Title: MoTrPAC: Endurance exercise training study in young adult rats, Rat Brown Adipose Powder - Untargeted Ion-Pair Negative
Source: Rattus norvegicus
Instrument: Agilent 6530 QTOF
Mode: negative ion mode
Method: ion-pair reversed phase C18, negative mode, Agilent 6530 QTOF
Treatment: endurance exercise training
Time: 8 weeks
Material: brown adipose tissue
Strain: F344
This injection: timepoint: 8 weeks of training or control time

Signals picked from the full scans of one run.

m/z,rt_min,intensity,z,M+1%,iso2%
618.433,16.10,3.2e3,-,-,-
439.141,16.10,2.8e3,-,-,-
630.386,16.10,2.2e3,-,-,-
611.368,16.11,1.0e4,-,-,-
608.393,16.11,6.2e3,1,43,18
612.364,16.11,5.1e3,-,-,-
549.344,16.11,4.9e3,1,31,-
696.346,16.11,2.7e3,-,-,-
1096.220,16.13,5.0e3,1,37,-
1051.517,16.13,2.5e3,-,-,-
1180.194,16.15,1.1e4,1,35,-
132.924,16.15,2.8e3,-,-,-
537.488,16.18,4.3e3,1,53,-
732.453,16.18,2.7e3,1,43,-
413.267,16.20,8.1e3,1,28,-
854.627,16.20,6.6e3,1,54,-
669.460,16.20,2.9e3,-,-,-
559.471,16.20,2.2e3,-,-,-
448.229,16.21,1.1e4,1,27,-
463.160,16.21,8.2e3,1,21,45
445.254,16.21,7.7e3,1,28,-
670.461,16.21,6.1e3,1,37,-
451.204,16.21,5.8e3,1,21,-
667.488,16.21,5.2e3,1,57,-
611.543,16.21,4.2e3,1,56,-
889.589,16.21,3.4e3,1,61,-
886.612,16.21,3.1e3,1,49,-
889.722,16.21,2.6e3,-,-,-
533.206,16.21,2.5e3,-,-,-
651.448,16.21,2.2e3,-,-,-
460.185,16.21,2.2e3,-,-,-
530.233,16.23,2.8e3,-,-,-
771.480,16.25,4.2e3,1,40,-
495.307,16.26,2.5e3,-,-,-
597.396,16.28,2.8e3,-,-,-
549.292,16.30,1.0e4,1,20,-
634.270,16.30,7.2e3,1,28,-
719.248,16.30,6.5e3,1,33,-
804.224,16.30,4.7e3,1,36,-
889.203,16.30,3.9e3,-,-,-
974.180,16.30,3.5e3,1,31,-
1059.159,16.30,2.6e3,1,33,-
578.349,16.31,5.8e3,1,34,18
546.312,16.31,2.5e3,-,-,-
373.296,16.33,4.0e3,1,27,-
569.357,16.35,5.3e3,1,43,-
130.944,16.35,4.4e3,1,12,-
418.300,16.36,3.4e3,-,-,-
708.326,16.40,4.3e3,1,33,-
492.319,16.40,3.3e3,1,40,-
445.368,16.41,8.5e3,1,35,-
391.291,16.41,2.4e3,-,-,-
444.315,16.43,4.8e3,1,42,-
604.364,16.43,3.7e3,-,-,-
1024.255,16.43,2.9e3,1,34,-
769.321,16.43,2.8e3,1,38,-
506.244,16.43,2.6e3,-,-,-
596.393,16.45,8.4e3,1,49,-
389.267,16.45,4.7e3,1,28,-
854.299,16.45,4.4e3,1,31,-
684.345,16.45,4.4e3,1,48,-
392.241,16.45,4.1e3,1,35,-
443.248,16.45,3.8e3,1,27,-
939.276,16.45,3.0e3,1,40,-
665.095,16.45,2.2e3,-,-,-
386.328,16.46,5.1e3,-,-,-
467.287,16.46,3.3e3,-,-,-
851.540,16.50,1.0e4,-,-,-
357.281,16.51,3.9e3,1,34,-
354.227,16.55,3.1e3,-,-,-
351.252,16.55,2.5e3,-,-,-
736.057,16.56,2.4e3,-,-,-
445.369,16.58,4.5e3,-,-,-
772.514,16.58,2.6e3,-,-,-
852.544,16.60,4.4e3,-,-,-
748.486,16.60,3.5e3,1,39,-
459.329,16.61,3.1e3,1,48,-
571.373,16.63,5.3e3,1,42,-
848.560,16.63,3.8e3,-,-,-
877.559,16.63,3.0e3,1,69,-
568.398,16.63,2.6e3,1,42,-
572.313,16.65,2.7e3,1,54,-
295.264,16.66,8.5e3,1,19,-
417.323,16.75,9.5e3,1,31,-
544.281,16.80,5.1e3,1,54,-
313.170,16.80,2.7e3,-,-,-
415.324,16.80,2.3e3,-,-,-
333.281,16.81,6.9e3,1,29,-
636.337,16.83,1.1e4,-,-,-
721.314,16.83,6.2e3,1,39,-
1061.227,16.83,2.3e3,1,55,-
806.292,16.85,6.4e3,1,33,-
976.248,16.85,4.1e3,1,23,-
891.270,16.85,3.9e3,1,41,-
369.302,16.88,2.6e3,-,-,-
640.371,16.93,1.0e4,1,45,-
613.384,16.93,9.4e3,-,-,-
577.375,16.93,6.8e3,1,36,-
610.409,16.93,4.3e3,-,-,-
484.278,16.93,3.6e3,1,43,-
494.329,16.93,2.4e3,-,-,-
662.354,16.95,2.6e3,-,-,-
863.573,16.96,2.8e3,-,-,-
793.590,17.01,2.8e3,-,-,-
639.402,17.01,2.2e3,-,-,-
923.507,17.04,8.9e3,1,48,18
453.220,17.04,6.4e3,1,25,-
359.296,17.04,3.7e3,-,-,-
945.490,17.04,2.2e3,-,-,-
671.522,17.06,1.0e4,1,35,-
985.832,17.06,1.0e4,1,57,26
447.272,17.06,9.6e3,1,30,-
465.176,17.06,8.7e3,1,26,42
674.496,17.06,5.2e3,1,59,-
895.772,17.06,4.5e3,1,47,-
1029.875,17.06,3.6e3,1,79,41
983.817,17.06,3.5e3,1,67,-
535.223,17.06,3.1e3,1,31,-
532.249,17.06,2.9e3,-,-,-
462.202,17.06,2.2e3,1,48,53
613.560,17.08,5.3e3,1,51,-
1011.860,17.08,4.0e3,1,90,52
615.535,17.14,3.7e3,1,38,-
593.552,17.14,3.1e3,1,51,-
572.314,17.14,3.1e3,1,52,-
391.284,17.16,1.1e4,1,23,-
977.913,17.16,7.0e3,1,87,46
564.345,17.16,3.5e3,-,-,-
394.258,17.18,1.0e4,1,27,-
668.403,17.18,7.5e3,-,-,-
605.407,17.18,4.9e3,1,43,-
396.146,17.19,4.6e3,-,-,-
505.339,17.23,2.5e3,-,-,-
820.557,17.24,3.7e3,-,-,-
383.317,17.24,2.4e3,-,-,-
1030.467,17.26,2.4e3,-,-,-
409.312,17.28,8.8e3,1,30,-
945.489,17.28,6.0e3,-,-,-
1115.445,17.28,2.3e3,-,-,-
463.289,17.29,1.2e4,1,27,-
446.332,17.29,5.3e3,1,36,-
621.401,17.29,4.1e3,1,39,-
606.379,17.31,9.1e3,1,39,13
373.311,17.31,3.6e3,-,-,-
590.445,17.31,3.1e3,1,38,-
684.397,17.33,4.8e3,1,57,-
477.306,17.33,3.4e3,1,43,-
791.520,17.33,2.5e3,-,-,-
734.621,17.34,2.2e3,-,-,-
472.347,17.36,7.7e3,1,35,11
297.280,17.41,6.5e3,1,25,-
